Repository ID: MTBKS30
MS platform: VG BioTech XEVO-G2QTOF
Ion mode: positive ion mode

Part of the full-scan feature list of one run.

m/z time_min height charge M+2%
169.976 4.84 5.5e2 - -
574.285 4.84 3.4e2 - -
441.296 4.84 4.1e2 - -
457.212 4.84 2.9e2 - -
195.139 4.85 3.3e2 - -
191.142 4.85 6.6e2 - -
245.112 4.85 3.3e2 - -
191.146 4.85 5.6e2 - -
175.153 4.85 2.9e2 - -
182.985 4.86 3.0e2 - -
327.230 4.86 3.1e2 - -
439.202 4.86 2.9e2 - -
498.184 4.87 4.5e2 - -
504.291 4.87 3.9e2 - -
441.301 4.87 3.8e2 - -
499.175 4.87 2.8e2 - -
213.148 4.88 5.4e2 - -
119.086 4.88 5.8e2 - -
484.277 4.88 3.3e2 - -
498.177 4.88 4.1e2 - -
504.277 4.89 3.9e2 - -
608.288 4.90 6.4e2 - -
128.950 4.90 4.3e2 - -
505.194 4.90 4.7e2 - -
497.166 4.90 6.1e2 - -
169.980 4.91 3.6e2 - -
184.985 4.91 3.3e2 - -
173.152 4.91 3.5e2 - -
112.016 4.91 4.4e2 - -
484.273 4.91 6.5e2 - -
175.152 4.92 3.2e2 - -
186.955 4.92 3.7e2 - -
485.275 4.92 3.6e2 - -
191.142 4.93 3.2e2 - -
157.158 4.93 2.8e2 - -
405.276 4.93 5.0e2 - -
327.231 4.93 4.7e2 - -
459.310 4.94 2.9e2 - -
345.243 4.94 2.9e2 - -
423.291 4.95 2.9e2 - -
110.019 4.95 4.6e2 - -
169.977 4.95 5.0e2 - -
171.993 4.95 2.8e2 - -
378.663 4.96 4.5e2 - -
130.967 4.96 4.8e2 - -
128.951 4.96 4.1e2 - -
606.255 4.96 3.6e2 - -
606.275 4.97 3.9e2 - -
423.294 4.97 4.8e2 - -
812.345 4.97 7.5e2 1 -
792.332 4.97 4.2e2 1 -
812.377 4.97 3.9e2 - -
459.308 4.97 4.4e2 - -
169.974 4.97 3.5e2 - -
439.200 4.97 3.2e2 - -
576.309 4.98 4.3e2 - -
625.303 4.98 3.8e2 - -
812.316 4.98 3.4e2 - -
607.270 4.98 3.2e2 - -
881.379 4.98 2.8e2 - -
345.242 4.98 6.7e2 - -
551.219 4.98 3.4e2 - -
186.954 4.98 2.9e2 - -
424.290 4.98 3.7e2 - -
127.035 4.98 3.1e2 - -
459.301 4.98 2.8e2 - -
405.276 4.98 7.2e2 - -
576.298 4.98 4.9e2 - -
365.135 4.99 5.3e2 - -
187.060 4.99 4.7e2 - -
825.426 4.99 3.8e2 - -
125.097 4.99 3.2e2 - -
825.441 4.99 3.2e2 - -
299.239 4.99 3.1e2 - -
551.233 4.99 5.8e2 - -
645.353 4.99 2.9e2 - -
437.267 4.99 3.9e2 - -
424.298 5.00 3.4e2 - -
345.248 5.00 5.7e2 - -
455.278 5.00 3.1e2 - -
553.260 5.00 3.0e2 - -
438.181 5.00 5.1e2 - -
755.332 5.00 3.6e2 - -
606.286 5.00 3.2e2 - -
187.056 5.00 3.0e2 - -
405.273 5.01 3.9e2 - -
438.199 5.01 7.1e2 1 -
169.981 5.01 3.1e2 - -
365.144 5.02 4.6e2 - -
625.270 5.02 4.4e2 - -
536.232 5.02 4.1e2 - -
327.225 5.02 4.5e2 - -
441.308 5.02 4.6e2 - -
567.223 5.02 3.3e2 - -
441.290 5.02 4.5e2 - -
171.150 5.03 3.3e2 - -
810.333 5.03 4.4e2 - -
754.328 5.03 6.6e2 - -
423.285 5.03 3.7e2 - -
186.958 5.04 3.3e2 - -
533.213 5.05 5.7e2 - -
608.285 5.05 5.2e2 1 -
130.966 5.06 4.3e2 - -
423.287 5.06 3.8e2 - -
169.973 5.06 3.0e2 - -
551.228 5.06 4.5e2 - -
794.350 5.06 3.1e2 1 -
186.955 5.07 3.3e2 - -
154.991 5.07 3.1e2 - -
534.227 5.07 5.9e2 - -
128.953 5.07 3.1e2 - -
551.232 5.08 5.2e2 - -
128.950 5.09 4.0e2 - -
534.208 5.09 3.0e2 - -
128.948 5.10 4.3e2 - -
186.957 5.11 3.4e2 - -
128.954 5.11 3.2e2 - -
551.230 5.12 3.0e2 - -
237.128 5.12 3.6e2 - -
254.154 5.13 6.7e2 - -
186.955 5.13 3.8e2 - -
128.950 5.13 5.3e2 - -
169.977 5.14 6.0e2 - -
112.018 5.14 4.8e2 - -
237.124 5.14 3.0e2 - -
186.958 5.15 2.9e2 - -
373.160 5.16 3.0e2 - -
254.157 5.16 3.1e2 - -
184.985 5.17 3.2e2 - -
365.145 5.18 3.5e2 - -
590.293 5.18 4.8e2 - -
314.140 5.18 3.9e2 - -
169.977 5.19 5.6e2 - -
365.139 5.19 3.9e2 - -
154.989 5.19 3.0e2 - -
112.018 5.19 7.5e2 - -
130.966 5.20 4.7e2 - -
572.257 5.20 3.7e2 - -
186.956 5.20 3.9e2 - -
536.242 5.20 2.8e2 - -
265.156 5.23 3.4e2 - -
424.212 5.23 4.9e2 - -
1032.517 5.23 3.6e2 1 -
1216.575 5.24 5.9e2 - -
572.270 5.24 4.2e2 1 -
170.092 5.24 5.3e2 - -
463.192 5.24 2.9e2 - -
1112.565 5.24 3.4e2 - -
1216.542 5.24 2.9e2 - -
646.245 5.24 2.9e2 - -
322.606 5.24 2.8e2 - -
170.088 5.24 5.1e2 - -
776.332 5.24 3.3e2 - -
277.633 5.24 6.4e2 - -
110.019 5.24 5.0e2 - -
1215.577 5.24 5.3e2 - -
584.359 5.24 3.4e2 - -
286.639 5.25 3.6e2 - -
609.791 5.25 3.6e2 - -
272.642 5.25 2.8e2 - -
302.184 5.25 5.2e2 - -
424.199 5.26 7.4e2 1 -
302.189 5.27 3.3e2 - -
777.346 5.27 6.9e2 - -
371.169 5.28 7.5e2 - -
128.953 5.28 4.0e2 - -
797.335 5.28 3.4e2 - -
797.348 5.28 6.3e2 - -
361.660 5.28 3.2e2 - -
371.671 5.29 2.9e2 - -
371.663 5.29 3.7e2 - -
590.250 5.29 6.8e2 - -
379.667 5.29 4.4e2 - -
610.263 5.29 5.6e2 - -
295.630 5.29 2.9e2 - -
361.654 5.29 3.1e2 - -
123.082 5.30 3.7e2 - -
110.020 5.30 5.6e2 - -
609.260 5.31 7.1e2 - -
797.361 5.31 4.8e2 - -
130.966 5.31 3.9e2 - -
295.631 5.31 3.4e2 - -
128.950 5.32 4.3e2 - -
590.281 5.32 4.1e2 1 -
776.351 5.32 5.4e2 1 -
283.172 5.33 4.9e2 - -
155.107 5.33 3.3e2 - -
568.232 5.33 3.5e2 - -
567.211 5.34 6.3e2 1 -
531.210 5.34 3.8e2 - -
549.202 5.34 3.3e2 - -
451.244 5.34 4.0e2 - -
551.225 5.35 5.5e2 1 -
169.976 5.35 4.4e2 - -
381.136 5.35 4.4e2 - -
549.214 5.35 3.4e2 1 -
584.227 5.35 4.3e2 - -
342.153 5.35 3.5e2 2 -
186.957 5.35 4.0e2 - -
155.105 5.35 3.9e2 - -
